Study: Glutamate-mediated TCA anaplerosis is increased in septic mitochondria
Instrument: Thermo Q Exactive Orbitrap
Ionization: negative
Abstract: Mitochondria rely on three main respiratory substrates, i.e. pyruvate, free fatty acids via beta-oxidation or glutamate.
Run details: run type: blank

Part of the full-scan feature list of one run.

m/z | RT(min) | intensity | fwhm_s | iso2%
156.088 | 7.28 | 3.4e6 | 5 | -
359.154 | 7.28 | 2.1e6 | 5 | -
156.085 | 7.29 | 1.4e7 | 6 | 1
137.068 | 7.29 | 2.8e6 | 6 | -
111.092 | 7.29 | 2.6e6 | 6 | -
336.166 | 7.29 | 1.3e6 | 5 | -
103.040 | 7.30 | 5.9e6 | 6 | -
155.079 | 7.30 | 3.1e6 | 6 | 5
103.040 | 7.37 | 5.4e6 | 3 | -
141.017 | 7.55 | 1.4e7 | 4 | -
103.040 | 7.59 | 6.2e6 | 4 | -
87.045 | 7.64 | 6.5e6 | 2 | -
103.040 | 7.64 | 6.2e6 | 3 | -
127.015 | 7.65 | 3.2e6 | 97 | -
103.040 | 7.75 | 8.0e6 | 13 | -
127.015 | 7.85 | 3.2e6 | 12 | -
103.040 | 7.86 | 7.3e6 | 2 | -
103.040 | 7.91 | 8.5e6 | 5 | -
103.040 | 8.00 | 7.2e6 | 4 | -
141.017 | 8.01 | 1.2e7 | 4 | -
103.040 | 8.05 | 8.1e6 | 3 | -
103.040 | 8.09 | 8.9e6 | 5 | -
141.017 | 8.13 | 1.4e7 | 9 | -
103.040 | 8.15 | 7.9e6 | 2 | -
141.017 | 8.22 | 1.1e7 | 4 | -
103.040 | 8.30 | 1.2e7 | 6 | -
141.017 | 8.32 | 1.3e7 | 4 | -
145.087 | 8.33 | 4.3e6 | 64 | -
103.040 | 8.35 | 9.0e6 | 3 | -
141.017 | 8.47 | 1.4e7 | 6 | -
145.087 | 8.47 | 5.0e6 | 12 | -
103.040 | 8.51 | 1.2e7 | 4 | -
103.040 | 8.58 | 1.2e7 | 4 | -
195.052 | 8.62 | 2.0e6 | 9 | -
141.017 | 8.64 | 1.3e7 | 2 | -
103.040 | 8.65 | 1.2e7 | 4 | -
141.017 | 8.70 | 1.5e7 | 26 | -
214.182 | 8.70 | 3.6e6 | 140 | -
201.026 | 8.70 | 2.8e6 | 116 | -
121.030 | 8.70 | 2.8e6 | 125 | -
